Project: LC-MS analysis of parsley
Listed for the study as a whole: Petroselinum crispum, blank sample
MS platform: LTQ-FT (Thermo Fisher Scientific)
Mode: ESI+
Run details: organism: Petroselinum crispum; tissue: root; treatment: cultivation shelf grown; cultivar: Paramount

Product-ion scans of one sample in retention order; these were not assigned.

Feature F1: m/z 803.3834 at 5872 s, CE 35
| m/z | rel. int. |
|---|---|
| 263.217 | 32 |
| 271.086 | 999 |
| 353.257 | 40 |
| 383.410 | 38 |
| 518.423 | 36 |
| 607.036 | 34 |
| 625.615 | 61 |
| 651.404 | 88 |
| 653.535 | 61 |
| 671.433 | 603 |
| 743.953 | 40 |
| 756.820 | 37 |
| 759.040 | 44 |
| 759.871 | 37 |
| 767.512 | 31 |
| 784.603 | 149 |
| 785.493 | 176 |
| 786.537 | 45 |

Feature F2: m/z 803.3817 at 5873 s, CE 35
| m/z | rel. int. |
|---|---|
| 271.102 | 999 |
| 379.080 | 29 |
| 491.408 | 35 |
| 531.572 | 31 |
| 590.555 | 28 |
| 607.424 | 34 |
| 625.371 | 43 |
| 643.582 | 27 |
| 653.336 | 47 |
| 671.452 | 667 |
| 713.673 | 29 |
| 743.559 | 47 |
| 757.927 | 43 |
| 759.230 | 42 |
| 771.553 | 42 |
| 775.241 | 52 |
| 784.957 | 84 |
| 785.678 | 148 |

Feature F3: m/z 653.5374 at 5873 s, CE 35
| m/z | rel. int. |
|---|---|
| 271.213 | 81 |
| 272.167 | 45 |
| 273.127 | 54 |
| 323.292 | 59 |
| 387.281 | 55 |
| 391.312 | 40 |
| 401.248 | 37 |
| 403.255 | 107 |
| 521.384 | 111 |
| 523.374 | 39 |
| 579.401 | 55 |
| 593.572 | 56 |
| 595.569 | 38 |
| 599.443 | 90 |
| 617.537 | 47 |
| 635.057 | 654 |
| 635.696 | 999 |
| 636.479 | 92 |

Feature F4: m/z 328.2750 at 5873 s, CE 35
| m/z | rel. int. |
|---|---|
| 129.040 | 91 |
| 143.130 | 49 |
| 155.090 | 49 |
| 183.044 | 47 |
| 199.159 | 43 |
| 213.120 | 57 |
| 227.043 | 78 |
| 228.181 | 55 |
| 249.237 | 112 |
| 268.216 | 387 |
| 270.320 | 102 |
| 281.160 | 46 |
| 285.351 | 85 |
| 286.305 | 824 |
| 291.239 | 52 |
| 300.347 | 51 |
| 309.279 | 999 |
| 310.339 | 767 |

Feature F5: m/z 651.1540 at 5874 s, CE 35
| m/z | rel. int. |
|---|---|
| 271.049 | 999 |
| 403.232 | 27 |
| 433.141 | 64 |
| 474.902 | 24 |
| 479.092 | 21 |
| 503.541 | 21 |
| 519.157 | 648 |
| 565.153 | 67 |
| 576.410 | 28 |
| 590.465 | 31 |
| 591.529 | 25 |
| 614.682 | 26 |
| 619.382 | 84 |
| 632.569 | 286 |
| 633.492 | 130 |

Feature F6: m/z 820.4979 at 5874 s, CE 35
| m/z | rel. int. |
|---|---|
| 329.189 | 132 |
| 353.414 | 53 |
| 477.269 | 56 |
| 595.419 | 111 |
| 623.388 | 89 |
| 624.491 | 59 |
| 635.309 | 63 |
| 641.479 | 58 |
| 642.821 | 45 |
| 691.659 | 47 |
| 698.791 | 77 |
| 699.445 | 679 |
| 715.324 | 60 |
| 760.666 | 47 |
| 761.845 | 51 |
| 784.481 | 114 |
| 801.840 | 188 |
| 803.307 | 999 |

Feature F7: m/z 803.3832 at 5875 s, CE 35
| m/z | rel. int. |
|---|---|
| 271.058 | 999 |
| 367.145 | 30 |
| 383.177 | 36 |
| 419.371 | 22 |
| 589.942 | 23 |
| 607.511 | 25 |
| 625.412 | 28 |
| 651.515 | 35 |
| 653.415 | 48 |
| 671.381 | 540 |
| 673.295 | 21 |
| 740.649 | 36 |
| 743.705 | 38 |
| 758.761 | 26 |
| 767.230 | 27 |
| 784.616 | 133 |
| 785.480 | 129 |
| 786.442 | 69 |

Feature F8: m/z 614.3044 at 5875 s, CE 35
| m/z | rel. int. |
|---|---|
| 221.138 | 162 |
| 383.179 | 122 |
| 415.305 | 657 |
| 461.316 | 122 |
| 481.340 | 172 |
| 510.939 | 153 |
| 534.331 | 109 |
| 539.413 | 194 |
| 553.341 | 271 |
| 564.366 | 194 |
| 565.356 | 152 |
| 567.544 | 393 |
| 568.635 | 121 |
| 569.459 | 169 |
| 578.683 | 137 |
| 595.481 | 950 |
| 596.467 | 999 |
| 597.322 | 978 |

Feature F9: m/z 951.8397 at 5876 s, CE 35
| m/z | rel. int. |
|---|---|
| 431.305 | 112 |
| 447.120 | 31 |
| 448.931 | 34 |
| 515.130 | 25 |
| 663.926 | 25 |
| 683.279 | 77 |
| 697.556 | 205 |
| 698.450 | 100 |
| 701.599 | 53 |
| 702.819 | 21 |
| 794.534 | 22 |
| 826.963 | 28 |
| 831.268 | 42 |
| 834.388 | 21 |
| 916.952 | 30 |
| 934.535 | 97 |
| 935.822 | 999 |
| 936.998 | 364 |

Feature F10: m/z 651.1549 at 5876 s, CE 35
| m/z | rel. int. |
|---|---|
| 271.148 | 999 |
| 313.074 | 22 |
| 403.211 | 24 |
| 433.230 | 60 |
| 473.062 | 24 |
| 475.214 | 42 |
| 503.390 | 21 |
| 519.227 | 705 |
| 565.259 | 73 |
| 590.588 | 21 |
| 591.493 | 40 |
| 592.860 | 23 |
| 593.620 | 26 |
| 605.569 | 38 |
| 614.838 | 22 |
| 619.189 | 35 |
| 632.482 | 213 |
| 633.510 | 193 |

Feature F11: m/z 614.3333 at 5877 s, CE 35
| m/z | rel. int. |
|---|---|
| 327.099 | 127 |
| 379.389 | 136 |
| 415.344 | 612 |
| 423.427 | 97 |
| 483.785 | 105 |
| 525.404 | 117 |
| 530.611 | 122 |
| 539.354 | 133 |
| 553.601 | 230 |
| 567.526 | 196 |
| 568.527 | 303 |
| 572.155 | 127 |
| 577.909 | 171 |
| 579.683 | 138 |
| 595.454 | 813 |
| 596.611 | 791 |
| 597.438 | 999 |
| 598.470 | 144 |

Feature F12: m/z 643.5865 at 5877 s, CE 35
| m/z | rel. int. |
|---|---|
| 411.084 | 159 |
| 432.884 | 136 |
| 457.355 | 172 |
| 513.303 | 134 |
| 514.800 | 167 |
| 531.406 | 155 |
| 543.461 | 122 |
| 555.390 | 272 |
| 584.608 | 136 |
| 585.524 | 299 |
| 589.473 | 127 |
| 597.093 | 420 |
| 607.355 | 178 |
| 611.374 | 142 |
| 613.450 | 123 |
| 624.895 | 759 |
| 625.540 | 999 |
| 626.259 | 486 |

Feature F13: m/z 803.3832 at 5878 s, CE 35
| m/z | rel. int. |
|---|---|
| 271.091 | 999 |
| 272.141 | 144 |
| 383.392 | 34 |
| 403.434 | 21 |
| 625.468 | 30 |
| 626.387 | 26 |
| 653.440 | 35 |
| 655.467 | 22 |
| 670.725 | 28 |
| 671.368 | 435 |
| 672.456 | 149 |
| 743.737 | 22 |
| 744.485 | 27 |
| 759.618 | 36 |
| 785.588 | 97 |
| 786.596 | 73 |
| 787.431 | 33 |

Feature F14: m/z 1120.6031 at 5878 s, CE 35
| m/z | rel. int. |
|---|---|
| 477.455 | 180 |
| 595.527 | 167 |
| 623.740 | 429 |
| 663.652 | 166 |
| 749.339 | 192 |
| 776.774 | 202 |
| 944.429 | 186 |
| 991.209 | 171 |
| 1024.339 | 189 |
| 1048.286 | 250 |
| 1056.670 | 394 |
| 1073.651 | 297 |
| 1075.773 | 382 |
| 1084.436 | 212 |
| 1090.868 | 211 |
| 1101.787 | 999 |
| 1102.468 | 186 |
| 1103.382 | 265 |

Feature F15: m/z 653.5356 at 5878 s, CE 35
| m/z | rel. int. |
|---|---|
| 265.306 | 46 |
| 271.076 | 70 |
| 272.222 | 40 |
| 323.190 | 50 |
| 383.195 | 34 |
| 389.323 | 57 |
| 403.413 | 65 |
| 429.127 | 36 |
| 443.387 | 38 |
| 520.256 | 50 |
| 521.286 | 38 |
| 523.233 | 43 |
| 593.416 | 38 |
| 599.744 | 33 |
| 621.449 | 44 |
| 634.668 | 147 |
| 635.586 | 999 |
| 636.271 | 41 |

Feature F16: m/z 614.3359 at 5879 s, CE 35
| m/z | rel. int. |
|---|---|
| 309.273 | 126 |
| 415.237 | 513 |
| 419.446 | 147 |
| 433.296 | 158 |
| 511.449 | 130 |
| 553.774 | 146 |
| 555.353 | 168 |
| 567.501 | 300 |
| 568.633 | 179 |
| 569.639 | 194 |
| 570.476 | 130 |
| 577.575 | 149 |
| 581.605 | 189 |
| 582.643 | 155 |
| 583.361 | 172 |
| 595.479 | 871 |
| 596.473 | 777 |
| 597.411 | 999 |

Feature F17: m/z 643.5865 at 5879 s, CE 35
| m/z | rel. int. |
|---|---|
| 367.315 | 91 |
| 389.463 | 107 |
| 391.371 | 91 |
| 407.288 | 112 |
| 409.681 | 87 |
| 497.501 | 95 |
| 524.637 | 101 |
| 581.563 | 86 |
| 583.243 | 138 |
| 585.478 | 84 |
| 586.465 | 81 |
| 597.401 | 136 |
| 599.617 | 89 |
| 607.539 | 149 |
| 611.331 | 104 |
| 624.825 | 539 |
| 625.598 | 999 |
| 626.713 | 115 |

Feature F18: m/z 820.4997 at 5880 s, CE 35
| m/z | rel. int. |
|---|---|
| 403.337 | 55 |
| 477.262 | 105 |
| 565.447 | 55 |
| 595.159 | 59 |
| 623.342 | 73 |
| 624.477 | 64 |
| 635.247 | 129 |
| 641.522 | 100 |
| 642.636 | 64 |
| 699.404 | 948 |
| 731.751 | 62 |
| 759.436 | 84 |
| 763.276 | 86 |
| 764.665 | 59 |
| 773.677 | 50 |
| 801.798 | 193 |
| 802.676 | 205 |
| 803.343 | 999 |

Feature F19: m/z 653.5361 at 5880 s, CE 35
| m/z | rel. int. |
|---|---|
| 271.086 | 77 |
| 272.157 | 61 |
| 323.249 | 56 |
| 389.241 | 43 |
| 403.461 | 76 |
| 443.482 | 78 |
| 521.263 | 100 |
| 593.555 | 68 |
| 595.498 | 39 |
| 597.194 | 35 |
| 599.740 | 68 |
| 607.611 | 64 |
| 609.034 | 47 |
| 617.439 | 75 |
| 621.372 | 37 |
| 634.965 | 331 |
| 635.670 | 999 |
| 636.417 | 43 |

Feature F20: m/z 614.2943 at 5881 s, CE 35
| m/z | rel. int. |
|---|---|
| 309.286 | 168 |
| 311.174 | 157 |
| 381.290 | 148 |
| 415.202 | 488 |
| 423.380 | 168 |
| 433.327 | 199 |
| 481.526 | 174 |
| 509.532 | 177 |
| 530.364 | 140 |
| 553.467 | 276 |
| 555.464 | 281 |
| 567.581 | 528 |
| 568.640 | 139 |
| 581.275 | 147 |
| 595.465 | 999 |
| 596.588 | 747 |
| 597.458 | 982 |
| 598.512 | 256 |

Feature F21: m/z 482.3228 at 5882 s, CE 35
| m/z | rel. int. |
|---|---|
| 223.143 | 32 |
| 283.273 | 187 |
| 310.272 | 53 |
| 341.370 | 701 |
| 410.402 | 34 |
| 419.269 | 32 |
| 422.335 | 138 |
| 424.442 | 44 |
| 433.384 | 41 |
| 437.672 | 44 |
| 438.409 | 29 |
| 441.115 | 62 |
| 450.923 | 59 |
| 454.437 | 32 |
| 455.193 | 31 |
| 463.568 | 198 |
| 464.358 | 999 |
| 465.441 | 461 |

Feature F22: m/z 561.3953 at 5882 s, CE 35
| m/z | rel. int. |
|---|---|
| 283.212 | 70 |
| 345.153 | 95 |
| 355.326 | 69 |
| 393.361 | 999 |
| 473.433 | 255 |
| 499.180 | 71 |
| 501.560 | 190 |
| 502.393 | 66 |
| 503.449 | 178 |
| 515.360 | 138 |
| 517.591 | 77 |
| 525.518 | 125 |
| 529.157 | 120 |
| 530.242 | 79 |
| 533.313 | 67 |
| 542.758 | 174 |
| 543.504 | 771 |
| 544.363 | 153 |

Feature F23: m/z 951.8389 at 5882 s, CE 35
| m/z | rel. int. |
|---|---|
| 297.136 | 32 |
| 429.522 | 42 |
| 431.197 | 55 |
| 433.261 | 35 |
| 446.967 | 39 |
| 474.015 | 33 |
| 635.451 | 36 |
| 683.426 | 52 |
| 697.748 | 294 |
| 701.617 | 31 |
| 707.580 | 34 |
| 849.289 | 34 |
| 917.791 | 31 |
| 919.335 | 67 |
| 933.177 | 65 |
| 934.192 | 117 |
| 935.273 | 210 |
| 935.924 | 999 |

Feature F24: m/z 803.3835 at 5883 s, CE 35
| m/z | rel. int. |
|---|---|
| 271.110 | 999 |
| 272.173 | 156 |
| 356.007 | 32 |
| 401.392 | 38 |
| 403.450 | 51 |
| 599.636 | 40 |
| 608.401 | 46 |
| 625.474 | 52 |
| 653.443 | 85 |
| 655.145 | 62 |
| 671.372 | 485 |
| 672.403 | 170 |
| 699.436 | 38 |
| 703.719 | 49 |
| 759.599 | 35 |
| 768.197 | 40 |
| 785.604 | 119 |
| 786.700 | 133 |

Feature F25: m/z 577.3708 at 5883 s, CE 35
| m/z | rel. int. |
|---|---|
| 361.248 | 125 |
| 389.301 | 89 |
| 391.368 | 92 |
| 403.477 | 129 |
| 405.348 | 92 |
| 447.227 | 106 |
| 459.245 | 90 |
| 489.420 | 168 |
| 515.346 | 127 |
| 516.424 | 98 |
| 517.483 | 223 |
| 518.571 | 201 |
| 519.537 | 264 |
| 531.380 | 161 |
| 533.568 | 113 |
| 558.479 | 419 |
| 559.508 | 999 |
| 567.779 | 98 |

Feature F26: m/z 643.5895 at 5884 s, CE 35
| m/z | rel. int. |
|---|---|
| 355.370 | 87 |
| 389.301 | 192 |
| 390.410 | 138 |
| 417.456 | 105 |
| 429.492 | 111 |
| 455.084 | 93 |
| 471.474 | 101 |
| 513.489 | 112 |
| 514.454 | 86 |
| 571.380 | 138 |
| 580.124 | 129 |
| 583.482 | 113 |
| 585.246 | 164 |
| 597.433 | 153 |
| 611.438 | 136 |
| 624.778 | 321 |
| 625.502 | 999 |
| 626.542 | 98 |

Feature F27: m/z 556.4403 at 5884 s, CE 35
| m/z | rel. int. |
|---|---|
| 177.018 | 28 |
| 265.090 | 22 |
| 283.055 | 40 |
| 327.259 | 40 |
| 371.270 | 999 |
| 492.581 | 24 |
| 496.436 | 27 |
| 509.766 | 71 |
| 510.840 | 38 |
| 520.911 | 33 |
| 525.338 | 22 |
| 537.547 | 47 |
| 538.461 | 155 |
| 539.236 | 274 |

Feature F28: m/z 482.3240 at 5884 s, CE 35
| m/z | rel. int. |
|---|---|
| 283.253 | 188 |
| 341.317 | 819 |
| 393.341 | 30 |
| 405.213 | 41 |
| 409.063 | 31 |
| 410.224 | 65 |
| 419.476 | 34 |
| 421.286 | 107 |
| 424.357 | 40 |
| 426.366 | 34 |
| 435.038 | 29 |
| 436.205 | 44 |
| 437.254 | 46 |
| 438.443 | 27 |
| 446.654 | 63 |
| 450.975 | 43 |
| 464.326 | 999 |
| 465.409 | 526 |

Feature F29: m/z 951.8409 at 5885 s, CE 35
| m/z | rel. int. |
|---|---|
| 373.391 | 24 |
| 431.194 | 144 |
| 433.380 | 32 |
| 496.783 | 46 |
| 591.615 | 31 |
| 639.366 | 29 |
| 683.728 | 37 |
| 693.510 | 32 |
| 697.672 | 237 |
| 701.270 | 73 |
| 724.036 | 31 |
| 872.672 | 30 |
| 879.777 | 40 |
| 915.507 | 37 |
| 932.690 | 86 |
| 933.672 | 230 |
| 934.731 | 56 |
| 935.858 | 999 |

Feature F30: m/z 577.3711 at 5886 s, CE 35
| m/z | rel. int. |
|---|---|
| 355.429 | 87 |
| 405.468 | 85 |
| 409.227 | 77 |
| 433.290 | 77 |
| 447.456 | 114 |
| 461.325 | 85 |
| 477.521 | 79 |
| 488.495 | 73 |
| 515.837 | 126 |
| 517.498 | 213 |
| 518.514 | 133 |
| 531.442 | 75 |
| 533.463 | 77 |
| 541.491 | 135 |
| 544.988 | 83 |
| 558.490 | 361 |
| 559.589 | 999 |
| 560.540 | 129 |

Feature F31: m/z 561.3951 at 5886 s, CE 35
| m/z | rel. int. |
|---|---|
| 371.123 | 59 |
| 393.360 | 999 |
| 394.431 | 104 |
| 425.224 | 68 |
| 427.406 | 68 |
| 447.118 | 70 |
| 473.479 | 65 |
| 487.358 | 87 |
| 501.560 | 106 |
| 502.798 | 61 |
| 503.462 | 209 |
| 515.479 | 164 |
| 517.600 | 100 |
| 529.501 | 104 |
| 531.845 | 60 |
| 542.518 | 246 |
| 543.483 | 718 |
| 544.646 | 67 |

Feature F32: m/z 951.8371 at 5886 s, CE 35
| m/z | rel. int. |
|---|---|
| 399.346 | 42 |
| 431.400 | 57 |
| 449.294 | 49 |
| 461.841 | 37 |
| 651.580 | 39 |
| 683.159 | 65 |
| 697.586 | 332 |
| 701.584 | 122 |
| 715.642 | 38 |
| 757.909 | 37 |
| 761.729 | 40 |
| 800.128 | 56 |
| 863.831 | 35 |
| 897.794 | 37 |
| 917.563 | 50 |
| 933.453 | 114 |
| 935.029 | 48 |
| 935.998 | 999 |

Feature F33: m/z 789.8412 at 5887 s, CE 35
| m/z | rel. int. |
|---|---|
| 417.287 | 129 |
| 523.468 | 101 |
| 537.413 | 100 |
| 563.493 | 428 |
| 610.343 | 92 |
| 611.617 | 137 |
| 619.535 | 289 |
| 629.504 | 134 |
| 636.396 | 200 |
| 637.483 | 210 |
| 643.539 | 131 |
| 645.709 | 143 |
| 662.620 | 160 |
| 727.569 | 320 |
| 745.562 | 451 |
| 757.565 | 93 |
| 771.635 | 999 |
| 772.565 | 370 |

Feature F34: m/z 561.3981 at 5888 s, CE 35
| m/z | rel. int. |
|---|---|
| 341.201 | 93 |
| 365.325 | 69 |
| 371.304 | 75 |
| 393.380 | 999 |
| 394.425 | 143 |
| 403.431 | 69 |
| 431.454 | 91 |
| 447.371 | 74 |
| 473.549 | 88 |
| 499.523 | 80 |
| 501.320 | 126 |
| 503.478 | 190 |
| 515.312 | 149 |
| 517.532 | 116 |
| 529.728 | 63 |
| 542.937 | 317 |
| 543.612 | 625 |
| 544.528 | 74 |

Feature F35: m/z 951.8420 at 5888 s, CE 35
| m/z | rel. int. |
|---|---|
| 431.302 | 89 |
| 433.371 | 35 |
| 449.652 | 27 |
| 624.368 | 24 |
| 630.397 | 21 |
| 666.857 | 21 |
| 683.747 | 28 |
| 684.573 | 23 |
| 697.693 | 366 |
| 698.751 | 61 |
| 701.431 | 87 |
| 741.444 | 28 |
| 831.320 | 29 |
| 934.299 | 100 |
| 935.831 | 999 |
| 936.900 | 381 |

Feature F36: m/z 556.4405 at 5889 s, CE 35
| m/z | rel. int. |
|---|---|
| 327.312 | 24 |
| 371.321 | 999 |
| 451.459 | 34 |
| 495.878 | 35 |
| 509.703 | 34 |
| 510.486 | 36 |
| 521.490 | 22 |
| 537.473 | 54 |
| 538.486 | 77 |
| 539.345 | 270 |

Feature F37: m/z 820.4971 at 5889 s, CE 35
| m/z | rel. int. |
|---|---|
| 329.309 | 114 |
| 419.206 | 58 |
| 476.245 | 40 |
| 477.331 | 60 |
| 521.344 | 51 |
| 531.377 | 44 |
| 588.579 | 40 |
| 595.313 | 75 |
| 609.510 | 58 |
| 613.663 | 46 |
| 623.597 | 38 |
| 642.623 | 38 |
| 674.578 | 44 |
| 697.237 | 42 |
| 699.378 | 595 |
| 759.631 | 38 |
| 801.926 | 281 |
| 803.325 | 999 |

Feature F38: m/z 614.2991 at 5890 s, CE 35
| m/z | rel. int. |
|---|---|
| 309.371 | 155 |
| 346.926 | 155 |
| 381.274 | 217 |
| 415.377 | 249 |
| 425.420 | 222 |
| 477.752 | 159 |
| 509.951 | 192 |
| 553.253 | 301 |
| 555.454 | 272 |
| 563.595 | 162 |
| 567.752 | 546 |
| 568.548 | 214 |
| 569.466 | 155 |
| 577.348 | 160 |
| 581.560 | 163 |
| 595.503 | 999 |
| 596.490 | 864 |
| 597.400 | 919 |

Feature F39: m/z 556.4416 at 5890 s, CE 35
| m/z | rel. int. |
|---|---|
| 221.040 | 25 |
| 283.086 | 41 |
| 327.364 | 21 |
| 353.244 | 26 |
| 371.318 | 999 |
| 492.721 | 23 |
| 507.402 | 37 |
| 510.479 | 42 |
| 511.484 | 24 |
| 513.701 | 20 |
| 520.289 | 29 |
| 521.299 | 33 |
| 525.467 | 27 |
| 526.553 | 25 |
| 537.468 | 50 |
| 538.542 | 174 |
| 539.356 | 221 |

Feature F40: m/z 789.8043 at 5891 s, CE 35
| m/z | rel. int. |
|---|---|
| 417.302 | 183 |
| 523.468 | 99 |
| 537.536 | 198 |
| 563.453 | 685 |
| 593.529 | 180 |
| 603.575 | 95 |
| 611.510 | 185 |
| 619.524 | 317 |
| 629.381 | 100 |
| 636.505 | 270 |
| 637.489 | 166 |
| 643.559 | 97 |
| 662.486 | 118 |
| 717.630 | 131 |
| 745.509 | 402 |
| 757.559 | 119 |
| 771.548 | 999 |
| 772.531 | 241 |

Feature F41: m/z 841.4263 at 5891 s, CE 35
| m/z | rel. int. |
|---|---|
| 431.258 | 160 |
| 641.063 | 215 |
| 642.302 | 164 |
| 667.671 | 156 |
| 683.609 | 156 |
| 692.652 | 157 |
| 711.653 | 174 |
| 723.430 | 222 |
| 738.739 | 306 |
| 751.494 | 200 |
| 766.379 | 209 |
| 782.559 | 229 |
| 797.814 | 298 |
| 805.007 | 244 |
| 808.617 | 417 |
| 809.304 | 180 |
| 822.699 | 999 |
| 823.772 | 586 |

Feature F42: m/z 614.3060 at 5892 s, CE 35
| m/z | rel. int. |
|---|---|
| 383.085 | 140 |
| 409.434 | 127 |
| 415.232 | 260 |
| 483.466 | 299 |
| 509.481 | 172 |
| 518.225 | 142 |
| 525.298 | 143 |
| 553.530 | 157 |
| 555.463 | 166 |
| 567.511 | 447 |
| 568.486 | 164 |
| 569.632 | 186 |
| 578.193 | 211 |
| 581.556 | 155 |
| 582.533 | 125 |
| 595.481 | 999 |
| 596.424 | 903 |
| 597.298 | 930 |

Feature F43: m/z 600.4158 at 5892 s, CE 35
| m/z | rel. int. |
|---|---|
| 255.162 | 167 |
| 365.331 | 133 |
| 373.256 | 121 |
| 407.273 | 155 |
| 415.333 | 618 |
| 433.409 | 113 |
| 439.351 | 155 |
| 440.378 | 103 |
| 464.359 | 100 |
| 539.410 | 141 |
| 542.421 | 150 |
| 550.903 | 130 |
| 563.338 | 96 |
| 564.597 | 107 |
| 567.230 | 117 |
| 581.480 | 526 |
| 582.452 | 999 |
| 583.472 | 515 |

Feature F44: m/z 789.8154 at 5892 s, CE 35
| m/z | rel. int. |
|---|---|
| 417.449 | 301 |
| 531.692 | 124 |
| 563.475 | 819 |
| 603.396 | 220 |
| 611.620 | 332 |
| 615.385 | 139 |
| 619.447 | 334 |
| 629.508 | 234 |
| 637.608 | 134 |
| 644.646 | 197 |
| 701.439 | 108 |
| 717.473 | 109 |
| 731.388 | 118 |
| 743.635 | 141 |
| 745.395 | 625 |
| 757.475 | 204 |
| 771.535 | 999 |
| 772.458 | 474 |

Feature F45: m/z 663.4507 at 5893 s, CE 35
| m/z | rel. int. |
|---|---|
| 405.369 | 444 |
| 417.275 | 129 |
| 473.433 | 109 |
| 495.517 | 127 |
| 499.526 | 118 |
| 516.669 | 211 |
| 517.532 | 123 |
| 549.632 | 112 |
| 551.402 | 478 |
| 589.382 | 104 |
| 603.339 | 106 |
| 604.486 | 92 |
| 605.476 | 102 |
| 607.423 | 815 |
| 617.552 | 254 |
| 619.481 | 182 |
| 644.749 | 330 |
| 645.503 | 999 |

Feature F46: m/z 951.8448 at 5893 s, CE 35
| m/z | rel. int. |
|---|---|
| 431.245 | 70 |
| 493.399 | 23 |
| 655.505 | 23 |
| 683.547 | 49 |
| 684.510 | 30 |
| 697.610 | 275 |
| 698.708 | 134 |
| 701.687 | 61 |
| 716.385 | 23 |
| 742.827 | 24 |
| 754.512 | 20 |
| 760.814 | 21 |
| 816.635 | 33 |
| 818.504 | 38 |
| 933.765 | 22 |
| 935.760 | 999 |
| 936.899 | 306 |

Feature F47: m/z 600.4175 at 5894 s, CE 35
| m/z | rel. int. |
|---|---|
| 209.086 | 112 |
| 271.152 | 129 |
| 273.135 | 108 |
| 360.369 | 135 |
| 365.301 | 114 |
| 371.283 | 109 |
| 379.342 | 161 |
| 381.319 | 132 |
| 407.054 | 115 |
| 415.297 | 476 |
| 439.440 | 199 |
| 517.981 | 109 |
| 555.146 | 175 |
| 564.602 | 185 |
| 567.631 | 253 |
| 581.437 | 601 |
| 582.521 | 999 |
| 583.645 | 164 |

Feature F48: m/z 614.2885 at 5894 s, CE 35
| m/z | rel. int. |
|---|---|
| 371.294 | 135 |
| 395.385 | 181 |
| 415.193 | 192 |
| 441.375 | 173 |
| 446.403 | 125 |
| 539.044 | 116 |
| 540.434 | 117 |
| 546.778 | 140 |
| 553.480 | 135 |
| 564.078 | 151 |
| 567.575 | 257 |
| 568.398 | 148 |
| 577.575 | 165 |
| 578.461 | 217 |
| 581.403 | 136 |
| 595.478 | 918 |
| 596.618 | 999 |
| 597.456 | 770 |

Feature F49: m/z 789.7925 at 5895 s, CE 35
| m/z | rel. int. |
|---|---|
| 417.368 | 198 |
| 563.526 | 794 |
| 565.417 | 121 |
| 593.539 | 298 |
| 603.612 | 270 |
| 611.552 | 223 |
| 619.368 | 203 |
| 627.520 | 124 |
| 629.544 | 134 |
| 636.578 | 109 |
| 637.501 | 188 |
| 638.466 | 114 |
| 717.528 | 165 |
| 727.562 | 148 |
| 729.939 | 130 |
| 745.640 | 234 |
| 771.487 | 999 |
| 772.490 | 419 |

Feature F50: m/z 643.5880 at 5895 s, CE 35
| m/z | rel. int. |
|---|---|
| 392.993 | 220 |
| 420.134 | 154 |
| 433.228 | 158 |
| 459.371 | 496 |
| 473.284 | 188 |
| 501.188 | 157 |
| 516.474 | 329 |
| 549.423 | 164 |
| 584.500 | 152 |
| 586.516 | 203 |
| 598.390 | 352 |
| 600.498 | 261 |
| 608.766 | 233 |
| 609.769 | 211 |
| 612.977 | 167 |
| 625.982 | 999 |
| 626.789 | 830 |
| 627.753 | 697 |

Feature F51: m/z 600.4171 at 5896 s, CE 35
| m/z | rel. int. |
|---|---|
| 255.086 | 226 |
| 273.270 | 191 |
| 355.402 | 169 |
| 365.203 | 288 |
| 415.294 | 588 |
| 419.399 | 189 |
| 439.362 | 480 |
| 451.540 | 195 |
| 499.506 | 215 |
| 541.630 | 200 |
| 549.426 | 159 |
| 554.491 | 194 |
| 563.637 | 187 |
| 564.441 | 310 |
| 567.272 | 207 |
| 581.600 | 710 |
| 582.502 | 999 |
| 583.338 | 591 |

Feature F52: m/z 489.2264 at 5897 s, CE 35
| m/z | rel. int. |
|---|---|
| 207.202 | 110 |
| 209.041 | 106 |
| 229.014 | 237 |
| 247.095 | 159 |
| 293.104 | 284 |
| 359.334 | 131 |
| 369.250 | 303 |
| 383.276 | 567 |
| 401.362 | 268 |
| 427.509 | 137 |
| 429.180 | 285 |
| 430.346 | 114 |
| 431.361 | 288 |
| 445.445 | 100 |
| 453.281 | 106 |
| 457.271 | 114 |
| 470.508 | 337 |
| 471.457 | 999 |

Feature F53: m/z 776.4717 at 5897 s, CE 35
| m/z | rel. int. |
|---|---|
| 311.181 | 31 |
| 447.901 | 70 |
| 477.268 | 26 |
| 521.223 | 52 |
| 551.236 | 82 |
| 591.219 | 47 |
| 624.441 | 27 |
| 646.537 | 30 |
| 655.358 | 433 |
| 701.369 | 54 |
| 715.664 | 28 |
| 716.792 | 45 |
| 730.185 | 28 |
| 732.106 | 42 |
| 746.706 | 27 |
| 757.783 | 163 |
| 759.170 | 999 |
| 759.858 | 35 |

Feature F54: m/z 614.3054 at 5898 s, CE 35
| m/z | rel. int. |
|---|---|
| 230.968 | 94 |
| 265.176 | 103 |
| 369.291 | 139 |
| 415.178 | 142 |
| 423.410 | 122 |
| 424.397 | 90 |
| 433.527 | 98 |
| 509.459 | 91 |
| 553.492 | 197 |
| 555.396 | 145 |
| 564.449 | 88 |
| 567.584 | 231 |
| 568.532 | 176 |
| 569.449 | 165 |
| 586.612 | 124 |
| 595.497 | 999 |
| 596.512 | 452 |
| 597.312 | 557 |

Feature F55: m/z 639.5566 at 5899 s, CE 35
| m/z | rel. int. |
|---|---|
| 205.026 | 67 |
| 282.346 | 98 |
| 369.278 | 169 |
| 371.395 | 179 |
| 372.448 | 66 |
| 387.189 | 398 |
| 388.290 | 99 |
| 389.359 | 999 |
| 390.396 | 209 |
| 406.947 | 648 |
| 408.004 | 109 |
| 430.132 | 94 |
| 594.648 | 142 |
| 604.630 | 67 |
| 611.536 | 278 |
| 612.540 | 97 |
| 621.583 | 925 |
| 622.600 | 516 |

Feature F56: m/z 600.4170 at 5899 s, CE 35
| m/z | rel. int. |
|---|---|
| 233.104 | 186 |
| 255.215 | 386 |
| 269.204 | 153 |
| 271.315 | 139 |
| 311.271 | 134 |
| 331.255 | 133 |
| 347.192 | 187 |
| 365.405 | 328 |
| 411.229 | 145 |
| 415.349 | 315 |
| 523.404 | 133 |
| 549.490 | 126 |
| 555.442 | 133 |
| 564.553 | 247 |
| 565.412 | 178 |
| 567.602 | 126 |
| 582.704 | 999 |
| 583.599 | 907 |

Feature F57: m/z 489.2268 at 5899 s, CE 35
| m/z | rel. int. |
|---|---|
| 207.208 | 169 |
| 209.246 | 226 |
| 229.107 | 431 |
| 233.062 | 137 |
| 247.185 | 239 |
| 263.201 | 119 |
| 265.170 | 163 |
| 293.134 | 727 |
| 369.097 | 490 |
| 383.169 | 999 |
| 401.129 | 226 |
| 429.308 | 332 |
| 443.388 | 198 |
| 453.036 | 130 |
| 457.261 | 135 |
| 461.410 | 159 |
| 470.362 | 248 |
| 471.385 | 882 |

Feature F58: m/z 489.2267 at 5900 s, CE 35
| m/z | rel. int. |
|---|---|
| 185.162 | 116 |
| 203.172 | 95 |
| 207.036 | 107 |
| 209.131 | 151 |
| 229.161 | 414 |
| 233.218 | 142 |
| 247.095 | 313 |
| 263.092 | 111 |
| 265.184 | 152 |
| 293.139 | 687 |
| 369.187 | 472 |
| 383.243 | 999 |
| 401.298 | 207 |
| 429.423 | 332 |
| 431.357 | 143 |
| 457.362 | 102 |
| 470.320 | 318 |
| 471.406 | 765 |

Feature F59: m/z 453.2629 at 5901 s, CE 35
| m/z | rel. int. |
|---|---|
| 187.183 | 21 |
| 197.228 | 23 |
| 211.229 | 39 |
| 225.123 | 29 |
| 243.063 | 545 |
| 257.171 | 111 |
| 263.234 | 65 |
| 385.307 | 32 |
| 393.359 | 60 |
| 395.367 | 22 |
| 407.417 | 40 |
| 417.325 | 52 |
| 421.358 | 349 |
| 425.328 | 24 |
| 435.241 | 999 |

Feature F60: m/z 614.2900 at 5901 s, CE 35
| m/z | rel. int. |
|---|---|
| 237.186 | 108 |
| 309.236 | 109 |
| 367.352 | 101 |
| 415.301 | 225 |
| 459.431 | 123 |
| 483.473 | 129 |
| 525.505 | 255 |
| 532.541 | 103 |
| 539.516 | 106 |
| 553.525 | 367 |
| 555.430 | 131 |
| 556.434 | 110 |
| 567.501 | 284 |
| 568.492 | 385 |
| 577.476 | 114 |
| 595.553 | 715 |
| 596.754 | 999 |
| 597.445 | 682 |

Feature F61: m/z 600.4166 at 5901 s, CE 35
| m/z | rel. int. |
|---|---|
| 218.226 | 110 |
| 255.156 | 245 |
| 270.177 | 117 |
| 273.020 | 109 |
| 285.150 | 115 |
| 295.332 | 91 |
| 315.292 | 102 |
| 360.445 | 98 |
| 365.313 | 320 |
| 381.327 | 137 |
| 415.127 | 373 |
| 439.316 | 125 |
| 555.679 | 164 |
| 564.573 | 265 |
| 565.594 | 265 |
| 567.457 | 114 |
| 582.438 | 616 |
| 583.466 | 999 |

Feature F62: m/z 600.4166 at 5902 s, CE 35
| m/z | rel. int. |
|---|---|
| 197.100 | 131 |
| 249.088 | 151 |
| 255.191 | 512 |
| 269.215 | 171 |
| 273.215 | 258 |
| 277.163 | 129 |
| 285.210 | 130 |
| 347.135 | 294 |
| 360.403 | 165 |
| 365.342 | 402 |
| 415.428 | 239 |
| 549.568 | 223 |
| 555.406 | 139 |
| 564.437 | 250 |
| 565.453 | 279 |
| 582.574 | 868 |
| 583.510 | 999 |
| 584.650 | 148 |

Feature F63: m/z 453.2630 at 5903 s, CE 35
| m/z | rel. int. |
|---|---|
| 173.159 | 20 |
| 187.118 | 21 |
| 211.194 | 43 |
| 215.049 | 21 |
| 225.185 | 26 |
| 235.129 | 25 |
| 243.154 | 561 |
| 257.180 | 120 |
| 261.221 | 24 |
| 263.298 | 63 |
| 385.247 | 36 |
| 393.384 | 51 |
| 394.378 | 23 |
| 395.366 | 22 |
| 407.278 | 40 |
| 417.337 | 41 |
| 421.272 | 415 |
| 435.246 | 999 |

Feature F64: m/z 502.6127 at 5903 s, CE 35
| m/z | rel. int. |
|---|---|
| 318.323 | 442 |
| 350.714 | 89 |
| 398.272 | 89 |
| 411.395 | 80 |
| 419.000 | 79 |
| 435.215 | 111 |
| 439.274 | 154 |
| 442.210 | 190 |
| 443.410 | 154 |
| 444.506 | 190 |
| 453.357 | 140 |
| 457.232 | 86 |
| 458.551 | 175 |
| 466.413 | 82 |
| 471.498 | 126 |
| 474.532 | 93 |
| 484.327 | 999 |
| 485.416 | 623 |

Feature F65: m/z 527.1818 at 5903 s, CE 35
| m/z | rel. int. |
|---|---|
| 220.810 | 43 |
| 327.222 | 621 |
| 328.277 | 134 |
| 397.273 | 57 |
| 439.310 | 95 |
| 459.307 | 55 |
| 466.475 | 51 |
| 467.302 | 69 |
| 468.394 | 90 |
| 469.469 | 51 |
| 477.393 | 98 |
| 481.351 | 85 |
| 495.307 | 224 |
| 498.603 | 69 |
| 499.423 | 61 |
| 508.576 | 342 |
| 509.375 | 999 |
| 510.453 | 77 |

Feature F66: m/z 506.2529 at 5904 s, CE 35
| m/z | rel. int. |
|---|---|
| 177.011 | 120 |
| 278.822 | 149 |
| 299.289 | 110 |
| 312.970 | 103 |
| 361.225 | 122 |
| 377.980 | 88 |
| 421.381 | 111 |
| 431.356 | 121 |
| 432.828 | 176 |
| 443.376 | 98 |
| 446.747 | 294 |
| 447.498 | 756 |
| 459.658 | 103 |
| 469.505 | 147 |
| 474.244 | 106 |
| 487.405 | 999 |
| 488.407 | 821 |
| 489.586 | 194 |

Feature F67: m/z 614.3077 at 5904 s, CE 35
| m/z | rel. int. |
|---|---|
| 237.154 | 129 |
| 307.359 | 142 |
| 371.336 | 172 |
| 406.816 | 119 |
| 415.500 | 154 |
| 509.243 | 157 |
| 553.426 | 180 |
| 554.328 | 221 |
| 555.352 | 217 |
| 567.710 | 190 |
| 568.517 | 264 |
| 569.760 | 168 |
| 577.409 | 127 |
| 578.594 | 172 |
| 583.508 | 131 |
| 595.470 | 834 |
| 596.459 | 671 |
| 597.458 | 999 |

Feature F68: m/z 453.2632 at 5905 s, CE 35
| m/z | rel. int. |
|---|---|
| 187.141 | 25 |
| 201.215 | 28 |
| 214.924 | 37 |
| 225.211 | 23 |
| 243.096 | 655 |
| 253.106 | 25 |
| 257.185 | 125 |
| 263.139 | 81 |
| 365.381 | 31 |
| 379.385 | 24 |
| 385.257 | 36 |
| 393.369 | 64 |
| 395.397 | 26 |
| 407.226 | 74 |
| 417.247 | 61 |
| 421.259 | 474 |
| 434.505 | 125 |
| 435.371 | 999 |

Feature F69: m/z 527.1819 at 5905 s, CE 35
| m/z | rel. int. |
|---|---|
| 177.165 | 49 |
| 221.100 | 59 |
| 283.184 | 59 |
| 309.226 | 41 |
| 327.214 | 925 |
| 328.191 | 46 |
| 329.283 | 44 |
| 375.279 | 40 |
| 379.454 | 48 |
| 451.498 | 57 |
| 467.473 | 52 |
| 468.390 | 49 |
| 469.443 | 77 |
| 477.499 | 40 |
| 494.534 | 57 |
| 495.148 | 118 |
| 508.487 | 283 |
| 509.402 | 999 |

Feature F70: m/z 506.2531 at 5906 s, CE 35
| m/z | rel. int. |
|---|---|
| 298.153 | 144 |
| 349.294 | 132 |
| 368.235 | 125 |
| 386.333 | 143 |
| 407.198 | 144 |
| 445.528 | 384 |
| 447.520 | 683 |
| 448.438 | 276 |
| 459.418 | 180 |
| 461.479 | 153 |
| 463.403 | 145 |
| 469.542 | 300 |
| 470.764 | 216 |
| 475.334 | 226 |
| 478.259 | 215 |
| 487.357 | 999 |
| 488.415 | 931 |
| 489.248 | 261 |

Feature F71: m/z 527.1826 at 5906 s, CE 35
| m/z | rel. int. |
|---|---|
| 281.106 | 43 |
| 287.218 | 41 |
| 323.226 | 49 |
| 327.338 | 952 |
| 328.223 | 124 |
| 357.275 | 41 |
| 414.754 | 41 |
| 425.504 | 46 |
| 453.267 | 54 |
| 455.403 | 52 |
| 459.335 | 50 |
| 467.367 | 100 |
| 477.448 | 78 |
| 491.543 | 86 |
| 495.213 | 170 |
| 508.447 | 360 |
| 509.401 | 999 |
| 510.248 | 75 |

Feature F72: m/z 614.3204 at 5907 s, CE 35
| m/z | rel. int. |
|---|---|
| 337.419 | 105 |
| 353.393 | 107 |
| 415.407 | 172 |
| 433.253 | 98 |
| 483.406 | 171 |
| 509.384 | 114 |
| 525.598 | 113 |
| 553.617 | 139 |
| 567.655 | 287 |
| 569.641 | 155 |
| 578.568 | 136 |
| 579.520 | 99 |
| 581.436 | 137 |
| 582.398 | 126 |
| 585.491 | 132 |
| 595.470 | 999 |
| 596.535 | 641 |
| 597.305 | 847 |

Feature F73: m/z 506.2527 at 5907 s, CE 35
| m/z | rel. int. |
|---|---|
| 234.271 | 73 |
| 283.187 | 103 |
| 391.332 | 104 |
| 393.244 | 72 |
| 417.451 | 135 |
| 432.325 | 96 |
| 443.367 | 144 |
| 446.515 | 99 |
| 447.538 | 581 |
| 448.493 | 166 |
| 459.942 | 150 |
| 461.652 | 135 |
| 462.796 | 85 |
| 469.207 | 203 |
| 475.391 | 82 |
| 478.500 | 135 |
| 487.452 | 586 |
| 488.658 | 999 |

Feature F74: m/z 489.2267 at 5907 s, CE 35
| m/z | rel. int. |
|---|---|
| 185.145 | 182 |
| 203.039 | 145 |
| 207.201 | 203 |
| 209.170 | 143 |
| 229.013 | 570 |
| 230.061 | 130 |
| 247.191 | 280 |
| 265.148 | 219 |
| 293.141 | 506 |
| 294.086 | 205 |
| 369.238 | 395 |
| 370.247 | 240 |
| 383.150 | 999 |
| 384.193 | 389 |
| 429.424 | 208 |
| 453.316 | 135 |
| 471.347 | 749 |
| 472.366 | 432 |
